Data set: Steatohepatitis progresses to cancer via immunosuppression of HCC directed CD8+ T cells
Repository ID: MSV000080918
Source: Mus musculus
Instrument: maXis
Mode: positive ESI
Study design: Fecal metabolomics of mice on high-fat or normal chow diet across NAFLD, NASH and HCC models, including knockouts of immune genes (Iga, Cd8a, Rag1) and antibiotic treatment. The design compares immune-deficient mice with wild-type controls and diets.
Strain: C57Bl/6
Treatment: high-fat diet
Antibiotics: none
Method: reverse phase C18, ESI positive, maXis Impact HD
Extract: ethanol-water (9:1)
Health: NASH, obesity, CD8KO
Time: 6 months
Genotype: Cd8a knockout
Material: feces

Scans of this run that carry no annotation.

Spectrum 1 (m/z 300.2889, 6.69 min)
>33%: 300.2919
8-33%: 263.1446, 252.2722, 282.2821, 184.0799, 132.0109, 262.1400, 283.2898, 291.1714, 210.9674, 197.1102, 293.1598, 222.1240, 224.1560, 267.1371, 295.1776, 211.2029
<8%: 242.0347

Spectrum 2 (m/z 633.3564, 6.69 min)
>33%: 633.3555, 318.3001
<8%: 85.0269, 319.3045, 274.1098, 117.0665, 130.0877, 411.2781, 309.1991, 174.1354, 118.0811, 187.1520, 478.2149, 282.2738, 445.3320, 600.2687, 145.0583, 197.1280

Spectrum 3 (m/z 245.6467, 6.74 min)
>33%: 234.1402, 225.1327, 149.1347
8-33%: 177.0898, 228.9868, 174.0840, 133.0782, 243.0745, 158.1104, 179.0945, 120.0230, 199.1360, 130.9974, 187.1455, 197.0065, 200.0920, 236.0866, 189.0425

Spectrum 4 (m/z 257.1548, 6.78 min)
>33%: 225.1321, 234.1364, 246.1488
8-33%: 243.1423, 246.1302, 237.1415, 233.1345, 121.0992, 255.1550, 177.0877, 171.0853, 216.1430, 184.0963, 143.0544, 235.1087, 130.0999, 207.1287, 81.0661

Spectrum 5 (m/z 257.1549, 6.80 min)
>33%: 225.1347, 246.1488, 234.1400, 216.1320
8-33%: 224.1256, 170.0791, 243.1432, 107.0839, 239.1460, 237.1376, 137.0470, 178.0893, 257.1572, 150.0614, 217.0730, 131.0849, 149.1403, 248.1536

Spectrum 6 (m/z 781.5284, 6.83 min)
>33%: 357.2787, 307.2638
8-33%: 358.2831, 308.2679, 375.2898, 339.2691, 261.2205
<8%: 243.2105, 355.2641, 137.1320, 247.1667, 195.1390, 221.1572, 215.1788, 175.1478

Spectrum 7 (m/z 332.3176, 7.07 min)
>33%: 332.3169
8-33%: 296.2928, 317.2138, 173.1310, 93.0524, 330.3151, 180.0651, 184.0721, 123.1215, 232.2175, 288.1548, 303.1573, 253.9756, 314.2213, 316.3015, 189.0371, 256.2318, 287.6819

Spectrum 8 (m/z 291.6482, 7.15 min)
>33%: 240.0997, 184.0752, 125.0003
8-33%: 167.0447, 118.9209, 228.9787, 262.1098, 131.0019, 254.9913, 143.0098, 180.9564, 136.9307, 154.9412, 216.9815, 258.0396, 86.0975, 93.0672, 198.9697

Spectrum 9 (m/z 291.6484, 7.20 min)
>33%: 240.0961, 104.1058, 136.9282, 181.0294, 184.0722, 124.9995, 210.9680
8-33%: 86.0934, 192.9682, 175.0735, 169.0499, 172.9504, 216.9809, 283.1509, 241.0982, 181.0932, 207.1736, 185.0709

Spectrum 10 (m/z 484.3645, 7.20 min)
>33%: 482.3243, 484.3639, 184.0735
8-33%: 104.1053
<8%: 464.3205, 124.9976, 85.0251, 277.2159, 311.2585, 185.0745, 86.0930

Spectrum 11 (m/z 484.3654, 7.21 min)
>33%: 484.3639, 482.3271, 184.0743
8-33%: 104.1054
<8%: 277.2182, 85.0260, 135.1168, 185.0775, 311.2626, 125.0005, 379.2484, 361.2372

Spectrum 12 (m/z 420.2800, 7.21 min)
>33%: 420.2804, 285.2429
8-33%: 134.0270, 179.0382, 210.0805
<8%: 389.2436, 174.0562, 286.2554, 164.0737, 248.1563, 102.0517, 400.2822, 192.0707, 118.0836, 343.1931, 81.0747, 285.1831, 374.2827

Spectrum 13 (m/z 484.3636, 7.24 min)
>33%: 484.3638
8-33%: 482.3264, 184.0740
<8%: 277.2159, 85.0271, 311.2577, 379.2519, 121.0985, 104.1041, 135.1178, 361.2345, 81.0669, 312.2699, 185.0790, 464.3232, 179.1521, 481.3482, 105.1055

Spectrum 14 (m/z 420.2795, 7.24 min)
>33%: 420.2800, 285.2441
8-33%: 210.0789, 134.0275, 179.0370, 286.2463
<8%: 121.0999, 174.0592, 85.0271, 95.0844, 211.2050, 145.0601, 164.0845, 147.1189, 289.1567, 148.1223, 384.2970, 343.2043

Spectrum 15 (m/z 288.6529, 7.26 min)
>33%: 240.0987, 184.0726, 136.9331, 256.0052
8-33%: 86.0940, 198.9685, 240.9604, 221.1564, 124.9989, 141.0695, 104.1047, 196.9320, 140.9968, 214.9610, 162.9526, 244.0246, 281.1414, 217.1084

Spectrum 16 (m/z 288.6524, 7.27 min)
>33%: 184.0734, 240.0982, 136.9318, 228.9760, 253.1099, 104.1037, 210.9655, 170.9123, 256.0004, 198.9652, 216.9816, 112.9876, 178.9200, 192.9594, 229.2110, 107.0481, 105.0694, 233.9233

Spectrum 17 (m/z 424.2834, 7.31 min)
>33%: 424.2848, 252.2684
8-33%: 422.3288, 270.2777
<8%: 406.2737, 198.0511, 155.0129, 253.2752, 350.2439, 95.0838, 142.0287, 157.0797, 407.2818, 97.1018, 421.3303, 85.0273, 121.1021, 171.1167

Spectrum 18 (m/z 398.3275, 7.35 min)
>33%: 398.3283
8-33%: 85.0267
<8%: 339.2573, 237.2180, 396.2889, 396.3385, 125.0964, 219.2101, 283.2057, 163.1447, 326.3026, 84.0859, 282.2827, 319.0561, 379.3196, 147.1268, 104.1067, 229.1967

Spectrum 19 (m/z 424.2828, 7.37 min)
>33%: 424.2840, 252.2676
8-33%: 270.2776, 253.2733
<8%: 406.2762, 422.3336, 198.0514, 85.0252, 350.2495, 422.7529, 271.2914, 343.1969, 331.2079, 155.0068, 327.2921, 351.2644, 387.2489, 185.1310

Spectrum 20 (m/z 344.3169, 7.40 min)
>33%: 344.3178
8-33%: 300.2906, 282.2810, 301.2968, 88.0736
<8%: 283.2809, 264.2684, 252.2699, 270.2784, 268.2298, 254.2857, 302.2960, 82.0636, 149.1331, 240.2717, 85.0968, 184.0758, 83.0848

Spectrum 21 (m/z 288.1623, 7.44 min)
>33%: 184.0735, 240.0995, 136.9297, 277.1522, 228.9816, 88.0377
8-33%: 124.9960, 264.1443, 241.1018, 278.1576, 165.1582, 259.1776, 192.0706, 232.1207, 175.1149, 198.0580, 286.1560, 176.0542

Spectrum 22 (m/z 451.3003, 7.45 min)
>33%: 313.2753
8-33%: 436.2841, 282.2801, 179.0492, 314.2792
<8%: 393.2379, 216.0654, 451.3050, 155.0107, 437.2896, 162.0231

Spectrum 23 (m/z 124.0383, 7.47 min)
>33%: 124.0380
8-33%: 124.0862, 123.0556
<8%: 124.1196, 123.0768, 123.0892, 123.9997

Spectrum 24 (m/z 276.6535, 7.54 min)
>33%: 130.9975, 184.0738, 104.1051, 180.9563, 240.0961, 198.9682, 269.9938, 194.0370, 81.0683, 254.9965, 268.1642, 137.1294, 167.0440, 142.9468, 231.1335, 261.1953, 273.1243, 193.1175

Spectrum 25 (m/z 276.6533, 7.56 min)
>33%: 119.0834, 184.0711, 109.0985, 137.1304, 198.9677, 81.0683, 124.9976, 176.9611, 254.9957, 229.1695, 170.0594, 228.9695, 211.0956, 223.1744, 237.1877, 185.0757, 180.9587, 198.9055

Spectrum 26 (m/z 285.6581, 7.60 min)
>33%: 268.3013, 184.0742, 104.1047, 136.9297, 277.1550
8-33%: 166.0624, 162.9455, 125.0000, 276.7217, 276.8576, 228.9827, 258.0355, 254.9881, 118.9216, 180.9573, 210.9398, 190.9591, 247.1851

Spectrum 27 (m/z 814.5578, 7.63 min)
>33%: 518.3234
8-33%: 459.2497, 519.3278, 104.1062
<8%: 460.2523, 313.2764, 146.9818, 544.3343, 520.3280

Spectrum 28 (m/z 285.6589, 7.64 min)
>33%: 268.3012
8-33%: 269.3085, 184.0750, 136.9305, 204.1050, 181.9703, 277.1614, 97.0996, 104.1061, 270.3089, 267.8742, 284.1505
<8%: 166.0623, 215.0494, 149.1346, 158.0372, 182.9877, 190.9483

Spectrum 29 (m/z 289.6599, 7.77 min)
>33%: 184.0748, 256.0058, 104.1113, 130.9981, 107.0833, 95.0829, 214.9398, 215.9481, 173.9230, 136.9203, 204.1338, 237.9939, 256.8267, 170.9107, 185.0803
8-33%: 217.0751, 180.9541, 195.0283

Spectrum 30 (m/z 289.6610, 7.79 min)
>33%: 256.0013, 214.9418, 281.1534
8-33%: 244.9514, 274.0181, 95.0835, 104.1061, 184.0731, 86.0904, 256.1259, 282.1050, 158.1015, 177.0342, 152.9017, 184.0344, 174.0291, 179.1786, 93.0647

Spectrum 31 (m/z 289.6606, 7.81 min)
>33%: 240.1003
8-33%: 104.1082, 277.1573, 172.9161, 184.0696, 280.2679, 257.1096, 130.1378, 272.1450, 149.0344, 246.9980, 280.8607, 86.0969, 200.9964, 256.0688, 211.9364, 154.9370, 190.9121

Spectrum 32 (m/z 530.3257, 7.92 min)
>33%: 530.3264, 389.3067
8-33%: 512.3156, 390.3112
<8%: 358.3121, 315.2670, 473.2683, 216.0626, 119.0835, 487.2805, 469.2794, 513.3168, 98.9835, 133.1023, 340.2882, 157.1043, 104.1038, 528.3229

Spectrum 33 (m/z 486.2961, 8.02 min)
>33%: 486.2975, 313.2741
8-33%: 443.2534, 314.2783, 444.2584, 176.9926, 459.2203
<8%: 120.9653, 425.2405, 210.9694, 449.2670, 247.0593, 460.2240, 445.2584, 173.0228, 464.3118, 155.0091, 450.2765

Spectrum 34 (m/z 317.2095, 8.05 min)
>33%: 317.2112
<8%: 104.1058, 301.2352, 151.8619, 172.9544, 274.1161, 218.0910, 315.2502, 167.1845, 82.9733, 265.2625, 284.1650, 302.1669, 154.9445, 269.2127, 121.1017, 109.0619, 173.0170

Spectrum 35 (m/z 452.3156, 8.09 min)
>33%: 452.3163, 280.3024
8-33%: 450.3085, 298.3102, 281.3074, 180.0309
<8%: 155.0093, 450.3620, 106.0634, 450.2657, 314.2860, 434.3099, 142.0255, 85.0269, 378.2803, 449.2873, 301.2139, 387.2599

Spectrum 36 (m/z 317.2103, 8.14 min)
>33%: 317.2105
<8%: 152.0147, 295.1556, 151.9546, 254.1221, 280.2312, 300.2532, 275.1702, 283.1068, 199.0677, 85.1011, 306.2004, 143.0830, 201.0823, 228.9787, 244.8574, 263.2328, 298.2658

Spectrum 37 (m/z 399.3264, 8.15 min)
>33%: 399.3309, 203.1834, 215.1812
8-33%: 136.9303, 85.0255, 147.1166, 135.1142, 163.1480, 149.1333, 323.2731, 359.3038, 187.1478, 257.2263, 121.0980, 223.1693, 212.1796, 317.2431, 161.1326

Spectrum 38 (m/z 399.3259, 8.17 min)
>33%: 399.3283
8-33%: 397.2958, 85.0265, 215.1769, 211.1744, 149.1328, 203.1810, 289.2143, 282.1161, 361.2787, 370.2408, 359.2936, 119.0830, 147.1160, 154.9409, 201.1644, 282.0307, 382.3286

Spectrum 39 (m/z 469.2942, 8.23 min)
>33%: 155.0104, 469.2945, 229.0497, 173.0220
8-33%: 98.9827, 395.2568, 297.2812, 467.4012
<8%: 156.0133, 466.3280, 97.1002, 299.2961, 396.2594, 111.1170, 75.0422, 139.1446, 428.2184, 116.9899

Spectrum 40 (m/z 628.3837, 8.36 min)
>33%: 628.3820, 544.3419, 188.0917, 545.3441
8-33%: 220.0402, 152.0701, 122.0585, 592.3677, 276.0622, 593.3655, 170.0820, 610.3660, 140.0705, 574.3610, 325.2327, 136.0739, 546.3479
<8%: 101.0667

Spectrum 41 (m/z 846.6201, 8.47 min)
>33%: 546.3536, 487.2803
8-33%: 547.3567, 488.2836, 104.1056
<8%: 548.3589, 341.3073

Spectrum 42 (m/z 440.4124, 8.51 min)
>33%: 440.4117, 340.3215
8-33%: 283.2637, 140.0686, 341.3252
<8%: 300.2899, 284.2647, 184.0753, 438.3105, 384.3558, 342.3331, 355.1982, 301.2938, 85.0605, 184.1665, 123.1136, 285.2439, 437.2931

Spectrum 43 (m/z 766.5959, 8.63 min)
>33%: 466.3299
8-33%: 467.3342, 294.3144, 468.3369
<8%: 295.3171, 312.3263, 469.3451, 428.7709, 412.2802, 464.2870, 449.3239

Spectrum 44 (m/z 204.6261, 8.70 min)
>33%: 193.1152, 149.0120, 131.0024, 167.0218
8-33%: 83.0820, 112.9892, 81.0667, 188.1210, 185.1337, 121.0948, 132.0061, 202.1243, 162.0848, 136.1141, 147.0832, 150.0159, 179.0737
<8%: 116.0627

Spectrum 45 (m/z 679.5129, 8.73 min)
>33%: 351.2517
8-33%: 352.2547, 348.2440
<8%: 348.7473, 512.8779, 512.3711, 353.2566

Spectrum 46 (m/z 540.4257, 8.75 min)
>33%: 540.4257, 340.3214
8-33%: 283.2648, 184.0730, 538.3850, 341.3258, 123.1151
<8%: 284.2671, 300.2901, 104.1060, 355.3184, 124.9997, 102.0904, 367.3361, 282.2791, 342.3315, 538.3097, 81.0676

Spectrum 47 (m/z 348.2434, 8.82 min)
>33%: 348.2446, 311.1896
8-33%: 237.2217, 329.1992, 311.2577, 293.1779
<8%: 329.2698, 112.0271, 137.1325, 312.1946, 149.0115, 223.0506, 131.0031, 95.0840, 121.0980, 167.0225, 330.2050, 83.0822

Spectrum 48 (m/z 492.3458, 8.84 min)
>33%: 492.3475, 320.3326
8-33%: 321.3377, 355.3222
<8%: 338.3474, 418.3080, 474.3360, 155.0083, 490.3613, 173.0199, 142.0253, 363.2903, 475.3335, 339.3460, 355.2110, 356.3334, 478.3326, 490.3244

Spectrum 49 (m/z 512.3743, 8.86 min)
>33%: 348.2441, 348.7470
8-33%: 311.1909, 230.1369, 510.3932, 512.3752, 349.2496, 329.1995, 341.3055
<8%: 293.1793, 184.0727, 104.1051, 312.1899, 223.0507, 342.3133, 367.2161

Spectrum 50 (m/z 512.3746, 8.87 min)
>33%: 348.2430, 348.7451
8-33%: 341.3026, 311.1897, 512.3743, 349.2423, 230.1357, 329.2000, 510.3911
<8%: 223.0478, 293.1795, 342.3084, 350.2444, 155.0097, 312.1903

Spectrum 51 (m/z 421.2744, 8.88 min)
>33%: 183.0413, 155.0105
8-33%: 351.2581
<8%: 98.9809, 113.0198, 81.0685, 184.0466, 311.2891, 403.3232, 419.2110, 301.2684, 106.0642, 217.1937, 419.2998, 294.1481, 205.9619, 247.2093, 303.6759

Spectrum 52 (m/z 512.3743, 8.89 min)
>33%: 348.2438, 341.3067, 348.7467
8-33%: 512.3751, 230.1362, 329.1991, 311.1910, 342.3141, 349.2512
<8%: 223.0507, 112.0278, 130.9999, 312.1945, 293.1801, 385.2274, 477.2981, 510.3888, 219.2117

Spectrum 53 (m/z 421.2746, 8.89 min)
>33%: 183.0418
8-33%: 155.0108, 419.3134, 98.9842, 351.2441
<8%: 109.0996, 98.8848, 403.3177, 85.0977, 318.1332, 121.1071, 184.0473, 415.3181, 419.2814, 363.1306, 184.9591, 355.3139, 169.1014

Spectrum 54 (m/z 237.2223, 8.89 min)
>33%: 237.2231
8-33%: 109.1008, 135.1167, 219.2102, 111.0820, 137.1318, 95.0847, 153.0973, 204.1209, 136.1229, 81.0673, 152.9681, 79.0510
<8%: 123.1200, 85.1003, 137.1516, 227.0114, 112.1175

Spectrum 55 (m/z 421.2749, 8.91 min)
>33%: 183.0416
8-33%: 155.0105, 419.3235
<8%: 351.2606, 239.1528, 98.9843, 184.0528, 95.0803, 283.2432, 233.2227, 105.0665, 109.0648, 295.1078, 399.7641, 226.1203, 385.1924, 161.0866, 305.1952

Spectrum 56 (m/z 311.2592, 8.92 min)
>33%: 311.2599
8-33%: 149.1319, 111.1159, 121.1045, 95.0721, 109.1016, 83.0829, 166.0625, 242.1984, 300.1517, 309.1315, 309.3250, 177.1696, 250.0925, 292.2614
<8%: 81.0684, 85.0988, 75.0419

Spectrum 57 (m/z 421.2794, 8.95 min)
>33%: 183.0408
8-33%: 155.0099, 98.9809
<8%: 179.1038, 183.0825, 419.3120, 156.0161, 113.0238, 118.0838, 175.1480, 145.1005, 182.9453, 414.2802, 259.2479, 115.0357, 105.0613, 373.1510, 168.1059

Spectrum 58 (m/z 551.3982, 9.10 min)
>33%: 374.2587, 374.7599
8-33%: 337.2070, 375.2627, 206.1251, 197.1199, 243.1441, 149.0108
<8%: 319.1958, 551.3968, 263.2366, 131.0018, 313.2727, 355.2138, 338.2144

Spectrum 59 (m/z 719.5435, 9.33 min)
>33%: 377.2677
8-33%: 365.2694, 378.2715
<8%: 366.2717, 379.2713, 374.2612

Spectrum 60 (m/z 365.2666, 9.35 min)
>33%: 365.2680
8-33%: 363.3807, 363.2933, 81.0687
<8%: 283.2437, 319.1909, 225.0711, 91.0532, 335.1833, 112.0314, 121.1020, 363.2534, 269.1456, 326.2761, 79.0493, 163.0786, 347.2444, 86.0915
